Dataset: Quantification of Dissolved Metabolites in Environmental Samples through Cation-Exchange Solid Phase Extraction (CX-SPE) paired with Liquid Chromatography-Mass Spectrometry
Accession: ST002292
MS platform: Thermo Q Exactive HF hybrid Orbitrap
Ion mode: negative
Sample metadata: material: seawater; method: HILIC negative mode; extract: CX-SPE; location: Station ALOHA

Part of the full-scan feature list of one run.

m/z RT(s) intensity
212.016 210 6.1e4
227.241 210 5.5e4
227.002 210 5.0e4
61.027 211 8.6e4
310.957 211 5.3e4
165.055 211 4.9e4
183.030 211 4.8e4
79.956 212 3.0e5
140.046 212 4.9e4
214.018 213 2.0e5
212.020 213 7.1e4
137.990 213 4.9e4
127.039 214 1.3e5
183.992 215 7.3e4
227.237 215 6.7e4
269.042 215 4.7e4
142.014 216 2.1e5
128.941 216 6.5e4
61.027 217 6.8e4
140.985 217 5.5e4
169.069 218 3.4e5
163.006 218 2.0e5
141.074 218 6.3e4
217.505 218 4.9e4
87.019 219 1.4e5
177.092 219 4.5e4
246.008 220 8.4e4
174.513 221 9.9e4
221.082 222 1.5e5
229.018 222 1.2e5
115.039 223 3.1e5
164.986 223 5.3e4
127.075 224 1.0e5
139.014 224 6.2e4
114.935 225 3.6e5
155.071 225 2.7e5
242.013 225 2.6e5
230.013 225 1.4e5
212.132 225 6.3e4
215.002 226 2.9e5
189.981 226 1.6e5
94.029 226 1.4e5
108.019 226 1.2e5
199.061 226 1.1e5
154.063 226 9.0e4
154.014 226 8.1e4
156.066 226 7.1e4
76.987 226 6.9e4
84.019 226 5.5e4
242.050 226 4.5e4
167.053 227 1.3e5
226.990 228 1.7e5
439.086 228 9.1e4
156.056 229 1.2e5
209.987 229 1.2e5
167.001 229 9.1e4
150.055 229 6.4e4
200.057 229 6.1e4
241.085 229 5.6e4
172.070 229 5.3e4
207.066 229 1.7e5
193.050 229 6.4e4
173.013 230 2.9e5
153.030 230 1.0e5
243.992 230 6.2e4
212.019 230 6.0e4
151.027 230 4.8e4
213.015 230 4.6e4
347.035 231 1.2e5
160.515 231 5.3e4
212.002 231 4.7e4
103.039 232 1.4e5
225.052 232 1.1e5
322.040 232 8.9e4
152.035 232 8.8e4
303.034 232 6.7e4
227.233 232 5.6e4
242.105 232 5.0e4
200.997 232 4.5e4
164.035 233 3.2e5
224.044 233 7.4e4
61.998 234 7.0e4
146.046 234 5.9e4
110.939 234 5.1e4
137.071 234 4.8e4
136.051 235 3.7e5
118.040 235 3.6e5
150.067 235 3.3e5
148.051 235 3.3e5
159.067 235 3.2e5
147.067 235 2.9e5
122.035 235 2.7e5
90.009 235 2.7e5
66.009 235 2.7e5
186.078 235 2.7e5
93.008 235 2.6e5
95.024 235 2.4e5
144.056 235 2.2e5
162.067 235 2.1e5
175.062 235 2.0e5
